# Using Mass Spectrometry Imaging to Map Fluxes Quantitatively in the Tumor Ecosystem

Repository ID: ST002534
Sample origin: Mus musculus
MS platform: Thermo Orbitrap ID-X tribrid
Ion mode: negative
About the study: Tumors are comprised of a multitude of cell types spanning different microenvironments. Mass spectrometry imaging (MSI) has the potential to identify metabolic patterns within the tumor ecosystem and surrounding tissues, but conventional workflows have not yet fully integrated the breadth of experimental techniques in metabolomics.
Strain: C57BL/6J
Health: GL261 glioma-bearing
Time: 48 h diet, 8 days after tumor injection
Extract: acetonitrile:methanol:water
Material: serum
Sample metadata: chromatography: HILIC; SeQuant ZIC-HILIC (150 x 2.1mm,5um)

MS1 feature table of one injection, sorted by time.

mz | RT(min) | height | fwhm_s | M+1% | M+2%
292.134 | 6.55 | 3.1e3 | 9 | - | -
168.047 | 6.55 | 3.0e3 | 15 | - | -
135.041 | 6.58 | 1.1e5 | 11 | - | -
136.044 | 6.58 | 4.5e4 | 11 | - | -
114.020 | 6.58 | 1.2e4 | 11 | - | -
174.042 | 6.58 | 1.1e4 | 13 | - | -
301.104 | 6.58 | 9.5e3 | 11 | - | -
177.051 | 6.58 | 6.9e3 | 11 | - | -
710.817 | 6.58 | 3.9e3 | 13 | 88 | -
178.056 | 6.58 | 3.5e3 | 11 | - | -
113.036 | 6.62 | 9.2e4 | 11 | 4 | -
299.097 | 6.62 | 1.6e4 | 13 | - | -
131.048 | 6.62 | 1.5e4 | 9 | - | -
131.049 | 6.62 | 1.4e4 | 9 | - | -
145.065 | 6.62 | 1.3e4 | 15 | - | -
302.107 | 6.62 | 8.4e3 | 11 | - | -
135.059 | 6.62 | 8.3e3 | 11 | - | -
300.101 | 6.62 | 7.3e3 | 11 | - | -
224.025 | 6.62 | 6.5e3 | 9 | - | -
303.110 | 6.62 | 6.5e3 | 13 | - | -
142.051 | 6.62 | 5.5e3 | 17 | - | -
473.164 | 6.62 | 3.0e3 | 9 | - | -
305.012 | 6.65 | 3.7e4 | 9 | - | -
94.982 | 6.65 | 3.2e4 | 13 | - | -
341.109 | 6.65 | 1.8e4 | 11 | 10 | -
224.023 | 6.65 | 1.8e4 | 11 | 14 | 12
285.081 | 6.65 | 1.0e4 | 9 | - | -
128.036 | 6.65 | 7.7e3 | 22 | - | -
114.020 | 6.65 | 7.4e3 | 15 | - | -
336.898 | 6.65 | 6.1e3 | 35 | - | -
283.104 | 6.65 | 5.5e3 | 9 | - | -
336.901 | 6.65 | 5.0e3 | 15 | - | -
255.242 | 6.65 | 4.6e3 | 26 | - | -
244.058 | 6.65 | 3.2e3 | 38 | - | -
414.876 | 6.65 | 2.9e3 | 35 | - | -
174.017 | 6.69 | 1.0e5 | 13 | - | -
95.980 | 6.69 | 5.7e4 | 32 | 5 | -
104.035 | 6.69 | 3.8e4 | 9 | - | -
96.977 | 6.69 | 2.9e4 | 28 | - | -
75.962 | 6.69 | 9.4e3 | 17 | - | -
